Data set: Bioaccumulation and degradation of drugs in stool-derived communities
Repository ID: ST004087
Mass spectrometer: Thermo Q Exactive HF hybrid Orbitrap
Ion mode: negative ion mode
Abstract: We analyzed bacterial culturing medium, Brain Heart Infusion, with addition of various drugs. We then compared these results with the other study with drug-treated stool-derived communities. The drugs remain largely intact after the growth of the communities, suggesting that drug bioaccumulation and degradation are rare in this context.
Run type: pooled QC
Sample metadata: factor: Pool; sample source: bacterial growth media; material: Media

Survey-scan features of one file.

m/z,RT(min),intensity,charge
209.833,2.19,6.0e5,-
253.827,2.19,3.8e5,-
219.845,2.19,3.3e5,-
228.088,2.19,3.3e5,-
197.758,2.19,2.8e5,-
151.039,2.19,2.2e5,-
195.761,2.19,2.0e5,-
370.099,2.19,1.7e5,-
376.152,2.20,1.3e6,1
486.203,2.20,4.3e5,-
256.822,2.20,3.5e5,-
125.872,2.20,3.4e5,-
396.171,2.20,3.1e5,-
221.903,2.20,3.1e5,-
205.073,2.20,3.0e5,-
127.869,2.20,2.2e5,-
301.140,2.20,2.0e5,-
401.204,2.20,2.0e5,-
411.261,2.20,1.9e5,-
369.106,2.20,1.5e5,-
295.052,2.20,1.4e5,-
188.015,2.21,1.4e6,-
350.185,2.21,1.4e6,1
392.106,2.21,1.1e6,1
180.066,2.21,1.0e6,-
592.292,2.21,8.1e5,-
545.283,2.21,7.5e5,1
380.196,2.21,7.3e5,-
259.049,2.21,7.2e5,-
227.049,2.21,6.8e5,-
197.012,2.21,6.6e5,-
338.139,2.21,6.6e5,-
92.927,2.21,6.5e5,-
266.091,2.21,6.2e5,-
94.924,2.21,5.5e5,-
344.219,2.21,5.2e5,-
426.236,2.21,5.0e5,-
234.044,2.21,4.7e5,-
98.798,2.21,4.7e5,-
133.015,2.21,4.5e5,-
360.133,2.21,4.4e5,-
376.113,2.21,4.3e5,-
300.157,2.21,4.2e5,-
272.125,2.21,4.2e5,-
98.800,2.21,3.9e5,-
201.088,2.21,3.9e5,-
302.162,2.21,3.8e5,-
473.254,2.21,3.4e5,-
602.331,2.21,3.4e5,-
230.067,2.21,3.2e5,-
412.173,2.21,3.2e5,-
330.167,2.21,3.2e5,-
320.125,2.21,3.1e5,-
505.194,2.21,2.7e5,-
353.147,2.21,2.7e5,-
289.141,2.21,2.6e5,-
348.193,2.21,2.4e5,-
162.850,2.21,2.4e5,-
435.238,2.21,2.3e5,-
382.193,2.21,2.3e5,-
315.156,2.21,2.3e5,-
239.044,2.21,2.1e5,-
250.039,2.21,2.0e5,-
172.061,2.21,1.8e5,-
256.130,2.21,1.7e5,-
293.091,2.21,1.7e5,-
203.799,2.21,1.6e5,-
475.254,2.21,1.5e5,-
394.158,2.21,1.5e5,-
407.207,2.21,1.4e5,-
459.320,2.21,1.4e5,-
356.129,2.21,1.5e6,1
302.151,2.21,1.3e6,1
564.260,2.21,1.3e6,1
256.119,2.21,1.2e6,-
177.040,2.21,9.4e5,-
427.220,2.21,9.3e5,-
463.197,2.21,8.3e5,-
230.114,2.21,6.8e5,-
127.025,2.21,6.7e5,-
166.017,2.21,6.6e5,-
324.157,2.21,6.0e5,-
338.128,2.21,5.5e5,-
183.015,2.21,4.9e5,-
174.839,2.21,4.0e5,-
116.017,2.21,3.8e5,-
227.033,2.21,3.5e5,-
483.246,2.21,3.4e5,-
246.098,2.21,3.2e5,-
301.070,2.21,3.2e5,-
285.146,2.21,3.2e5,-
469.230,2.21,3.1e5,-
285.076,2.21,2.7e5,-
336.133,2.21,2.6e5,-
322.111,2.21,2.6e5,-
268.088,2.21,2.5e5,-
66.284,2.21,2.3e5,-
170.833,2.21,2.2e5,-
333.130,2.21,2.1e5,-
451.139,2.21,2.0e5,-
594.289,2.21,2.0e5,-
66.283,2.21,2.0e5,-
157.862,2.21,1.9e5,-
83.529,2.21,1.9e5,-
302.560,2.21,1.9e5,-
175.024,2.21,1.9e5,-
185.031,2.21,1.8e5,-
269.037,2.21,1.7e5,-
83.530,2.21,1.7e5,-
504.223,2.21,1.7e5,-
308.102,2.21,1.6e5,-
246.044,2.21,1.6e5,-
96.969,2.22,1.5e6,-
208.934,2.22,1.4e6,-
153.868,2.22,1.3e6,-
380.141,2.22,1.3e6,-
162.802,2.22,1.1e6,-
687.421,2.22,7.9e5,1
210.931,2.22,7.6e5,-
159.845,2.22,6.3e5,-
162.874,2.22,5.8e5,-
132.946,2.22,5.2e5,-
230.153,2.22,4.1e5,-
482.298,2.22,4.1e5,-
407.113,2.22,3.7e5,-
172.842,2.22,2.8e5,-
236.929,2.22,2.5e5,-
219.008,2.22,2.2e5,-
359.146,2.22,2.0e5,-
320.135,2.22,1.8e5,-
266.129,2.22,1.7e5,-
158.842,2.22,1.7e5,-
74.536,2.22,1.4e5,-
74.535,2.22,1.3e5,-
336.170,2.23,1.3e6,-
155.865,2.23,8.9e5,-
417.218,2.23,6.4e5,-
429.182,2.23,5.5e5,-
338.167,2.23,4.5e5,-
185.165,2.23,3.3e5,-
168.832,2.23,3.0e5,-
319.094,2.23,2.9e5,-
455.192,2.23,2.5e5,-
134.943,2.23,2.4e5,-
374.141,2.23,2.0e5,-
270.146,2.23,2.0e5,-
468.247,2.23,1.6e5,-
290.139,2.24,6.9e5,-
453.195,2.24,5.2e5,-
326.115,2.24,4.9e5,-
372.144,2.24,4.6e5,-
136.891,2.24,4.2e5,-
279.099,2.24,3.7e5,-
261.055,2.24,3.3e5,-
651.326,2.24,2.9e5,1
292.136,2.24,2.6e5,-
89.969,2.24,2.4e5,-
264.099,2.24,2.4e5,-
274.141,2.24,2.2e5,-
300.147,2.24,2.2e5,-
328.113,2.24,2.0e5,-
134.894,2.24,1.4e6,-
82.971,2.24,1.3e6,-
70.945,2.24,6.7e5,-
140.975,2.24,6.1e5,-
327.135,2.24,5.5e5,1
332.126,2.24,5.3e5,-
72.942,2.24,4.8e5,-
142.972,2.24,4.7e5,-
87.972,2.24,4.3e5,-
193.979,2.24,3.1e5,-
154.868,2.24,1.8e5,-
144.969,2.24,1.6e5,-
329.127,2.25,1.2e6,1
227.069,2.25,7.3e5,-
183.082,2.25,2.8e5,-
136.862,2.25,1.5e5,-
135.894,2.25,1.5e5,-
200.067,2.26,8.7e5,-
170.056,2.26,7.2e5,-
221.024,2.26,6.6e5,-
238.041,2.26,6.0e5,-
368.102,2.26,5.9e5,-
215.082,2.26,4.3e5,-
174.946,2.26,2.8e5,-
415.202,2.26,2.4e5,-
115.039,2.26,1.9e5,-
316.060,2.26,1.7e5,-
231.044,2.26,1.5e5,-
174.077,2.26,1.5e5,-
182.031,2.26,1.4e6,-
245.114,2.26,1.2e6,-
193.815,2.26,1.0e6,-
328.094,2.26,9.1e5,-
488.262,2.26,7.7e5,-
370.154,2.26,7.1e5,1
164.875,2.26,7.1e5,-
362.185,2.26,6.9e5,-
247.049,2.26,6.1e5,-
221.033,2.26,5.4e5,-
